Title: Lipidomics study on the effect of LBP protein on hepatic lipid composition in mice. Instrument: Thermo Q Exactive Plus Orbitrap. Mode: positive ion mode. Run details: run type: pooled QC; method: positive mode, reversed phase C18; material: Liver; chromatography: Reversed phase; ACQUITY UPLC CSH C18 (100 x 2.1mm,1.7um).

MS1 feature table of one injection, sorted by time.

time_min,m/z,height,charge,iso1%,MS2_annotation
16.86,1683.5320,3.1e7,1,95,
16.86,551.5020,2.9e7,1,44,
16.86,219.2031,2.9e7,2,19,
16.86,219.4469,2.6e7,-,-,
16.86,934.8767,2.0e7,1,63,
16.88,946.8763,2.2e7,1,68,
16.89,778.7631,4.2e7,1,59,
16.89,1761.5791,3.1e7,1,149,
16.89,225.6999,2.5e7,2,21,
16.89,761.7365,2.2e7,1,68,
16.89,986.9085,2.0e7,1,68,
16.91,902.8139,2.4e9,1,64,TG 54:3; C57H104O6 [M+NH4]+
16.91,575.5020,2.4e7,-,-,
16.91,601.5187,1.8e7,1,36,
16.94,928.8298,3.2e8,1,67,TG 56:4; C59H106O6 [M+NH4]+
16.96,978.8460,2.8e7,1,64,TG 60:7; C63H108O6 [M+NH4]+
16.96,940.8303,1.9e7,1,68,TG 57:5; C60H106O6 [M+NH4]+
16.98,952.8309,8.2e7,1,72,
16.98,1721.4623,2.4e7,1,149,
16.99,980.8616,3.4e7,1,68,TG 60:6; C63H110O6 [M+NH4]+
17.01,890.8149,6.0e8,1,64,TG 53:2; C56H104O6 [M+NH4]+
17.01,864.8001,3.7e8,1,61,TG 51:1; C54H102O6 [M+NH4]+
17.01,954.8457,1.2e8,1,71,TG 58:5; C61H108O6 [M+NH4]+
17.01,838.7846,4.0e7,1,55,TG 49:0; C52H100O6 [M+NH4]+
17.03,916.8301,3.0e8,1,63,TG 55:3; C58H106O6 [M+NH4]+
17.03,942.8461,2.9e7,1,76,TG 57:4; C60H108O6 [M+NH4]+
17.03,860.8057,1.9e7,1,70,C55H106NO5+
17.10,369.3507,5.9e8,1,30,C27H45+
17.10,668.6335,8.2e7,-,-,CE 18:1; C45H78O2 [M+NH4]+
17.10,1293.2168,4.6e7,1,90,
17.12,930.8455,6.5e8,1,64,
17.13,904.8306,2.3e9,1,63,TG 54:2; C57H106O6 [M+NH4]+
17.13,226.2040,2.3e7,2,21,
17.14,878.8153,2.3e9,1,61,TG 52:1; C55H104O6 [M+NH4]+
17.14,956.8619,6.0e7,1,77,TG 58:4; C61H110O6 [M+NH4]+
17.14,605.5499,5.9e7,1,52,C39H73O4+
17.14,1739.5981,3.7e7,1,113,
17.14,579.5336,3.4e7,1,46,
17.14,1765.6136,3.0e7,1,143,
17.14,219.7003,2.3e7,2,20,
17.16,852.7997,2.9e8,1,58,
17.18,982.8778,2.1e7,1,69,TG 60:5; C63H112O6 [M+NH4]+
17.18,806.7947,2.1e7,1,58,
17.18,988.9248,1.9e7,1,67,
17.20,780.7792,3.9e7,1,63,
17.20,763.7526,2.7e7,1,48,
17.23,962.9081,2.1e7,-,-,
17.28,892.8304,2.5e8,1,61,TG 53:1; C56H106O6 [M+NH4]+
17.28,918.8458,1.8e8,1,64,TG 55:2; C58H108O6 [M+NH4]+
17.28,836.8049,6.1e7,1,58,C53H102O5 [M+NH4]+
17.28,862.8211,6.0e7,1,62,C55H104O5 [M+NH4]+
17.28,944.8617,3.9e7,1,70,TG 57:3; C60H110O6 [M+NH4]+
17.28,866.8150,3.8e7,1,58,
17.28,563.5386,1.8e7,1,47,
17.29,888.8366,2.7e7,1,66,C57H110NO5+
17.37,932.8615,3.2e8,1,66,TG 56:2; C59H110O6 [M+NH4]+
17.37,958.8774,1.2e8,1,69,TG 58:3; C61H112O6 [M+NH4]+
17.39,906.8461,7.0e8,1,63,
17.39,984.8937,5.2e7,1,70,TG 60:4; C63H114O6 [M+NH4]+
17.39,990.9406,2.5e7,1,69,
17.39,976.9255,1.8e7,1,67,
17.41,880.8298,2.6e8,1,57,
17.44,369.3507,4.2e7,1,31,C27H45+
17.48,946.8771,2.9e7,1,67,C60H116NO6+
17.50,920.8614,4.6e7,1,66,
17.52,864.8371,5.2e7,1,61,C55H106O5 [M+NH4]+
17.52,896.7684,4.9e7,1,60,
17.52,922.7833,3.7e7,1,63,
17.52,920.7695,2.6e7,1,72,
17.52,870.7541,2.3e7,-,-,
17.54,890.8527,4.2e7,1,65,C57H112NO5+
17.54,916.8681,2.8e7,1,68,
17.54,838.8210,2.5e7,1,54,C53H104O5 [M+NH4]+
17.60,960.8935,8.2e7,1,70,TG 58:2; C61H114O6 [M+NH4]+
17.60,934.8775,6.7e7,1,67,
17.60,986.9097,5.2e7,1,67,TG 60:3; C63H116O6 [M+NH4]+
17.62,908.8610,6.7e7,1,62,
17.72,892.8679,3.8e7,1,64,C57H114NO5+
17.72,918.8835,2.5e7,1,65,C59H116NO5+
17.74,866.8526,2.5e7,1,60,
17.81,962.9085,3.3e7,1,68,C61H120NO6+
17.81,988.9248,3.1e7,1,65,TG 60:2; C63H118O6 [M+NH4]+
17.89,1195.1225,6.0e7,1,93,
17.89,1049.9251,3.7e7,1,77,
17.89,1151.0450,3.1e7,1,84,
17.91,1066.9509,1.7e8,1,80,
17.96,793.6838,2.0e7,1,60,
18.08,874.7833,3.0e8,1,56,
18.08,872.7692,2.0e8,1,60,
18.08,898.7829,1.4e8,1,59,
18.08,900.7979,1.4e8,1,59,
18.08,848.7684,9.9e7,1,58,
18.08,896.7682,8.4e7,1,62,
18.08,922.7826,6.6e7,1,60,
18.08,920.7682,4.8e7,1,62,
18.08,846.7532,4.7e7,1,55,
18.08,924.7976,4.4e7,1,60,
18.08,870.7542,4.1e7,1,54,
18.08,926.8128,2.5e7,1,58,TG 56:5; C59H104O6 [M+NH4]+
18.08,948.7991,2.2e7,1,56,
18.08,946.7836,2.2e7,1,62,
18.08,758.5686,2.1e7,1,40,C42H81NO8P+
18.08,894.7528,2.1e7,1,57,
18.08,1094.9821,1.9e7,1,81,
18.08,806.5683,1.9e7,1,50,PC 38:6; C46H80NO8P [M+H]+
18.08,782.5683,1.7e7,1,43,
18.10,1263.1844,1.6e8,1,102,
18.14,1066.9513,1.3e8,1,83,
18.14,1151.0455,4.0e7,1,87,
18.14,1049.9257,2.0e7,1,82,
18.14,1123.0352,2.0e7,1,82,
18.23,1092.9669,2.3e7,1,81,
18.25,1066.9508,2.5e8,1,76,
18.25,1151.0451,1.1e8,1,90,
18.25,1137.0303,3.9e7,1,86,
18.27,1331.2464,1.6e8,1,106,
18.29,1125.0519,2.4e7,1,75,
18.29,1099.0358,1.8e7,1,76,
18.42,1399.3091,4.7e7,1,107,
18.42,1094.9828,3.0e7,1,84,
18.42,1127.0660,2.1e7,1,79,
18.97,874.7830,2.3e8,1,55,
18.97,872.7690,1.5e8,1,59,
18.97,900.7974,1.1e8,1,56,
18.97,898.7824,1.0e8,1,58,
18.97,848.7681,7.5e7,1,56,
18.97,896.7676,6.2e7,1,64,
18.97,922.7822,4.8e7,1,62,
18.97,920.7678,3.6e7,1,66,
18.97,846.7528,3.4e7,1,60,
18.97,924.7968,3.1e7,1,57,
18.97,870.7539,3.0e7,1,61,
18.97,926.8126,2.0e7,1,53,TG 56:5; C59H104O6 [M+NH4]+
18.97,758.5683,1.8e7,1,47,PC 34:2; C42H80NO8P [M+H]+
18.97,948.7984,1.8e7,1,56,
19.12,1525.4129,3.1e7,1,121,
19.25,1527.4281,1.8e7,1,119,
19.27,1593.4759,2.8e7,1,122,
19.27,1501.4136,2.3e7,1,113,
20.40,900.7979,3.3e7,-,-,
20.40,873.7722,2.6e7,-,-,
20.93,806.5679,2.3e7,1,50,C46H81NO8P+
